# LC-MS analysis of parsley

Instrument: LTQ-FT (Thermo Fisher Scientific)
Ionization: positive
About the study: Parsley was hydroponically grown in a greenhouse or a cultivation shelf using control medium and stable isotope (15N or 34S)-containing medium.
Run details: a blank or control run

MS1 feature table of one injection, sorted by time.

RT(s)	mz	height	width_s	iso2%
309	581.6057	4.7e3	14	-
309	650.0433	4.4e3	21	-
309	526.2156	4.3e3	12	-
312	287.2214	4.8e3	11	-
314	172.1691	8.5e3	13	-
314	581.5970	8.2e3	21	-
314	526.2082	8.1e3	21	-
314	650.0159	7.7e3	18	-
314	172.1696	7.3e3	22	-
314	199.9873	5.5e3	20	-
314	690.6410	5.0e3	40	-
314	552.5158	4.4e3	40	-
316	227.9820	4.2e3	25	-
318	581.5866	7.5e3	11	-
318	526.1992	7.2e3	13	-
318	650.0059	7.1e3	16	-
318	480.4461	5.6e3	9	-
320	199.9877	6.8e3	24	-
320	172.1690	6.6e3	27	-
323	613.8923	5.0e3	20	-
325	266.2323	9.4e3	25	-
325	581.5765	8.0e3	16	-
325	526.1897	7.5e3	38	-
325	480.4345	5.2e3	18	-
325	613.8839	4.9e3	13	-
325	690.6189	4.4e3	24	-
327	436.3415	6.8e3	22	-
329	526.2129	6.9e3	49	-
329	227.9826	5.7e3	38	-
329	480.4557	5.2e3	44	-
329	613.9135	4.7e3	27	-
329	1105.0194	4.3e3	16	-
332	650.0256	7.3e3	33	-
334	249.2059	9.0e3	53	-
336	199.9875	7.6e3	31	-
336	287.2214	7.4e3	56	-
336	480.4645	4.3e3	27	-
343	613.9020	5.6e3	18	-
347	581.6153	7.8e3	16	-
347	650.0376	7.3e3	11	-
347	526.2246	7.1e3	16	-
347	227.9823	5.2e3	29	-
347	516.9731	5.1e3	178	-
354	526.2169	7.8e3	22	-
354	613.9158	6.1e3	9	-
354	480.4594	5.8e3	22	-
354	1381.2436	5.2e3	20	-
354	690.6512	5.0e3	16	-
356	227.9825	5.9e3	42	-
356	736.6820	5.3e3	13	-
358	581.5952	7.7e3	42	-
358	526.2047	7.2e3	13	-
358	613.9002	5.3e3	38	-
358	480.4474	4.9e3	20	-
363	736.6864	5.1e3	9	-
365	266.2324	1.0e4	137	-
365	581.6024	7.4e3	11	-
367	613.9190	4.5e3	11	-
367	304.2479	4.5e3	49	-
374	736.6752	4.9e3	22	-
374	690.6346	4.4e3	18	-
376	199.9878	7.3e3	24	-
381	581.5771	6.8e3	11	-
383	581.6011	6.4e3	20	-
389	249.2059	9.8e3	33	-
392	581.5792	7.9e3	13	-
392	1381.1891	5.2e3	29	-
392	690.6220	4.7e3	40	-
394	613.8855	5.5e3	38	-
394	198.1850	4.5e3	83	-
396	526.2021	7.2e3	18	-
396	287.2215	6.7e3	68	-
398	581.5693	8.4e3	18	-
398	526.1840	7.7e3	18	-
398	736.6493	5.8e3	18	-
398	552.4919	4.8e3	18	-
401	552.5119	4.4e3	16	-
407	227.9827	6.1e3	83	-
409	581.5801	8.2e3	16	-
409	526.1926	7.6e3	36	-
409	552.5014	4.3e3	18	-
414	304.2479	5.6e3	36	-
421	613.9048	5.2e3	30	-
424	392.2872	6.5e3	45	-
424	199.9877	5.9e3	52	-
426	581.5910	7.8e3	12	-
426	480.4499	5.3e3	16	-
426	736.6821	4.9e3	23	-
428	581.6199	6.7e3	16	-
428	526.2301	6.3e3	19	-
428	480.4698	4.5e3	10	-
432	526.2163	6.1e3	31	-
435	249.2059	9.3e3	32	-
435	304.2479	5.8e3	25	-
437	581.6126	6.5e3	18	-
437	650.0313	5.6e3	20	-
439	581.6065	6.8e3	36	-
439	613.9172	5.2e3	31	-
439	736.6944	4.6e3	29	-
439	480.4611	4.5e3	29	-
439	690.6532	4.2e3	31	-
441	526.2206	6.0e3	16	-
444	249.2058	8.4e3	20	-
444	649.9996	7.1e3	36	-
444	1381.2079	5.1e3	16	-
446	526.1999	7.3e3	13	-
446	613.8980	5.2e3	33	-
446	1104.9882	4.3e3	13	-
457	227.9824	5.6e3	38	-
459	649.9887	6.3e3	16	-
459	526.1848	5.9e3	13	-
459	613.8804	5.0e3	18	-
462	198.1850	4.6e3	56	-
464	650.0097	6.5e3	9	-
464	581.5905	6.4e3	29	-
464	581.5820	4.3e3	11	-
470	526.2079	7.0e3	25	-
470	650.0178	6.7e3	25	-
470	613.9086	5.2e3	13	-
470	736.6858	5.1e3	13	-
470	690.6417	5.0e3	42	-
473	736.6977	4.8e3	25	-
475	249.2059	8.8e3	29	-
477	227.9827	4.3e3	34	-
479	199.9877	5.5e3	29	-
482	581.6047	7.6e3	22	-
484	480.4527	5.7e3	45	-
484	1381.2341	5.2e3	45	-
484	294.2636	5.0e3	47	-
484	1105.0075	4.8e3	36	-
486	266.2324	9.1e3	159	-
493	690.6218	4.3e3	29	-
495	581.5828	7.4e3	22	-
495	526.1971	7.0e3	16	-
495	690.6308	4.3e3	13	-
497	736.6615	4.8e3	29	-
497	613.8892	4.7e3	38	-
499	581.5762	7.4e3	29	-
504	287.2215	7.7e3	116	-
506	480.4463	4.8e3	29	-
506	172.1695	4.2e3	103	-
508	581.5903	7.7e3	11	-
515	304.2479	5.8e3	87	-
515	690.6525	4.4e3	20	-
515	552.5250	4.3e3	69	-
520	581.6137	7.0e3	16	-
520	1381.2679	5.0e3	22	-
522	650.0314	7.0e3	20	-
522	736.7023	4.4e3	20	-
522	690.6595	4.3e3	11	-
526	581.6084	7.4e3	22	-
526	526.2192	7.1e3	18	-
529	480.4629	5.5e3	22	-
538	581.6225	6.0e3	9	-
538	526.2309	5.0e3	18	-
540	249.2058	7.5e3	22	-
540	526.2116	5.8e3	22	-
547	581.5868	5.8e3	25	-
551	526.2174	7.0e3	24	-
551	172.1689	4.8e3	11	-
553	650.0308	6.9e3	24	-
553	736.6942	5.3e3	45	-
553	480.4571	5.2e3	25	-
553	1105.0155	4.5e3	25	-
556	552.5161	5.2e3	27	-
558	649.9988	9.4e3	13	-
558	736.6616	7.7e3	13	-
558	613.8891	7.4e3	13	-
558	552.5027	5.3e3	13	-
558	213.0182	5.2e3	11	-
560	526.1882	9.9e3	9	-
560	1127.6407	5.8e3	337	-
560	1125.8753	4.7e3	207	-
560	841.1268	4.3e3	243	-
564	650.0186	7.8e3	18	-
564	1381.2387	5.8e3	71	-
564	613.9053	5.5e3	22	-
564	480.4515	5.5e3	22	-
564	736.6828	5.3e3	42	-
564	294.2637	5.1e3	60	-
564	690.6419	5.0e3	20	-
564	850.0153	4.2e3	15	-
569	581.6101	7.6e3	11	-
569	613.9206	5.2e3	9	-
571	526.2229	5.4e3	13	-
571	690.6537	4.9e3	40	-
571	581.6234	4.4e3	15	-
580	480.4420	5.0e3	47	-
580	613.8916	4.7e3	25	-
580	690.6261	4.3e3	11	-
584	526.1818	4.7e3	11	-
586	581.5730	7.6e3	14	-
586	736.6538	4.8e3	11	-
586	1381.1912	4.7e3	20	-
589	287.2214	6.8e3	104	-
589	480.4513	4.4e3	27	-
591	613.8814	5.1e3	14	-
591	480.4319	4.8e3	20	-
593	304.2479	6.6e3	94	-
593	613.9067	4.4e3	33	-
600	526.2002	7.3e3	13	-
600	480.4458	5.4e3	40	-
600	613.8982	5.3e3	18	-
600	198.1851	4.3e3	51	-
602	581.6058	7.2e3	14	-
602	526.2148	6.3e3	25	-
602	613.9171	5.1e3	11	-
602	480.4587	4.7e3	14	-
607	249.2058	7.8e3	38	-
607	294.2637	4.6e3	22	-
609	581.5620	4.9e3	11	-
611	526.1863	7.7e3	27	-
611	480.4338	5.6e3	13	-
616	581.5748	8.1e3	29	-
616	249.2058	7.6e3	20	-
616	392.2871	5.5e3	76	-
618	1104.9624	4.2e3	20	-
622	581.5994	7.4e3	11	-
622	526.2093	6.5e3	18	-
622	613.9093	5.1e3	15	-
622	690.6478	4.6e3	33	-
625	172.1690	4.7e3	104	-
629	526.1767	7.0e3	13	-
629	480.4233	5.7e3	13	-
631	480.4391	5.6e3	18	-
631	440.8686	4.5e3	9	-
633	413.2657	9.2e3	22	-
633	906.8240	6.3e3	9	-
633	552.5017	4.5e3	15	-
635	309.2033	5.3e3	22	-
640	736.6907	4.8e3	15	-
642	429.2395	4.4e3	20	-
649	249.2057	8.1e3	31	-
651	650.0005	7.1e3	47	-
651	526.1892	6.9e3	16	-
651	613.8858	5.0e3	16	-
655	480.4337	4.9e3	16	-
655	172.1694	4.9e3	73	-
658	690.6343	4.4e3	20	-
660	249.2058	7.5e3	31	-
662	526.2203	5.2e3	7	-
664	581.6027	7.7e3	16	-
664	650.0265	7.1e3	13	-
664	526.2138	6.7e3	16	-
664	480.4575	5.3e3	13	-
667	480.4368	4.7e3	20	-
671	526.1891	6.6e3	18	-
671	287.2214	6.1e3	31	-
671	613.8850	5.0e3	16	-
673	649.9961	6.6e3	20	-
673	304.2479	6.2e3	56	-
680	526.1953	8.3e3	16	-
680	581.5838	8.1e3	27	-
680	650.0034	7.5e3	27	-
680	736.6609	5.7e3	18	-
680	480.4405	5.7e3	18	-
680	613.8928	5.5e3	27	-
680	690.6245	5.2e3	20	-
680	552.5056	4.8e3	31	-
680	294.2636	4.6e3	29	-
685	172.1692	4.6e3	34	-
689	581.6017	8.0e3	13	-
689	249.2058	6.6e3	13	-
689	392.2871	6.4e3	65	-
689	480.4490	5.3e3	25	-
689	690.6393	4.9e3	20	-
691	480.4425	5.4e3	13	-
698	613.9039	5.0e3	11	-
698	736.6802	4.9e3	25	-
702	526.2156	5.9e3	22	-
705	249.2056	7.3e3	29	-
705	650.0262	6.1e3	25	-
705	480.4604	4.2e3	22	-
709	198.1851	4.3e3	13	-
711	581.5732	7.4e3	11	-
711	649.9887	6.7e3	20	-
711	480.4285	4.9e3	16	-
711	613.8778	4.9e3	16	-
711	690.6107	4.2e3	18	-
714	304.2479	7.1e3	58	-
716	294.2635	4.5e3	36	-
718	480.4449	6.0e3	38	-
718	736.6678	5.0e3	36	-
720	581.5868	8.3e3	56	-
720	526.2004	7.2e3	36	-
720	650.0023	7.1e3	13	-
720	172.1690	5.4e3	58	-
723	581.5731	6.2e3	11	-
723	526.1846	5.3e3	7	-
727	266.2324	7.4e3	170	-
729	581.5972	7.2e3	13	-
732	249.2059	8.1e3	38	-
732	650.0229	7.2e3	40	-
732	581.6067	5.6e3	18	-
736	581.5684	4.8e3	9	-
738	294.2637	4.4e3	18	-
743	526.2070	6.6e3	16	-
745	581.6150	4.8e3	25	-
745	526.2232	4.5e3	20	-
745	650.0406	4.3e3	7	-
752	287.2214	6.6e3	69	-
754	736.6891	5.0e3	36	-
758	249.2059	7.4e3	16	-
763	287.2214	5.3e3	13	-
765	650.0002	6.7e3	22	-
765	480.4352	5.0e3	9	-
772	613.9154	4.4e3	24	-
779	581.6030	5.8e3	22	-
781	238.1456	9.3e3	11	-
783	581.5830	8.3e3	31	-
783	526.1964	7.1e3	20	-
783	613.8908	5.4e3	40	-
783	690.6269	5.0e3	20	-
783	172.1692	4.9e3	24	-
783	480.4425	4.4e3	27	-
790	526.2117	7.1e3	49	-
794	287.2214	6.6e3	53	-
796	581.5767	6.2e3	11	-
796	332.2792	4.4e3	38	-
799	249.2058	8.2e3	42	-
805	172.1691	5.2e3	40	-
808	552.5120	4.5e3	44	-
812	1381.2246	5.2e3	71	-
816	613.9133	4.4e3	9	-
819	249.2056	6.6e3	22	-
819	526.1957	5.5e3	22	-
821	581.5817	6.2e3	24	-
821	581.5686	4.2e3	15	-
825	561.1960	8.7e3	128	-
825	613.9025	8.5e3	31	-
825	1381.2364	8.4e3	41	-
825	690.6377	8.1e3	13	-
825	736.6789	7.4e3	31	-
825	1105.0030	7.0e3	52	-
825	850.0088	6.3e3	26	-
825	1122.3617	6.0e3	156	-
825	673.2216	5.9e3	856	-
825	552.5161	5.7e3	11	-
825	1004.5513	5.4e3	18	-
825	1227.7625	5.1e3	40	-
825	480.4403	4.9e3	24	-
825	442.0140	4.7e3	13	-
825	409.2738	4.5e3	22	-
825	560.7586	4.5e3	26	-
825	674.4841	4.5e3	114	-
825	615.7949	4.4e3	78	-
825	1343.8844	4.4e3	11	-
825	520.7160	4.3e3	822	-
825	920.8395	4.3e3	18	-
825	1348.9218	4.2e3	62	-
827	480.4480	7.7e3	31	-
827	232.0134	4.6e3	6	-
830	294.2636	6.6e3	41	-
832	287.2214	6.0e3	38	-
834	526.2177	7.1e3	43	-
834	480.4589	5.1e3	20	-
836	581.5805	4.5e3	21	-
841	526.2095	6.7e3	32	-
841	198.1850	4.6e3	110	-
843	214.0033	7.4e3	34	-
843	249.2059	7.3e3	25	-
843	650.0280	7.1e3	30	-
846	613.9097	5.3e3	19	-
846	214.0027	4.4e3	32	-
850	526.2246	5.7e3	9	-
850	650.0377	5.5e3	14	-
850	736.6989	4.7e3	21	-
853	249.2058	8.3e3	22	-
853	581.6094	7.1e3	16	-
853	613.9189	4.8e3	21	-
853	480.4631	4.2e3	16	-
855	650.0190	6.7e3	30	-
859	581.5995	7.5e3	32	-
859	480.4533	5.4e3	37	-
866	581.5706	6.9e3	18	-
866	526.1854	6.5e3	18	-
866	649.9879	6.4e3	13	-
866	1381.1875	5.1e3	18	-
866	613.8821	4.6e3	18	-
866	480.4304	4.5e3	18	-
871	581.6097	5.8e3	9	-
871	650.0331	5.7e3	11	-
873	613.8726	4.7e3	27	-
875	526.1903	5.8e3	27	-
875	480.4357	4.6e3	36	-
877	736.6631	4.7e3	34	-
880	581.5873	7.3e3	34	-
880	287.2214	6.8e3	74	-
880	526.1958	5.5e3	52	-
880	613.8914	4.6e3	61	-
880	480.4405	4.3e3	36	-
891	650.0221	4.6e3	23	-
891	526.2159	4.3e3	18	-
898	249.2049	5.0e3	43	-
900	650.0085	7.0e3	32	-
900	613.9006	5.2e3	29	-
900	480.4478	5.0e3	23	-
900	1381.2164	4.7e3	47	-
902	266.2324	8.4e3	120	-
902	581.5960	7.0e3	11	-
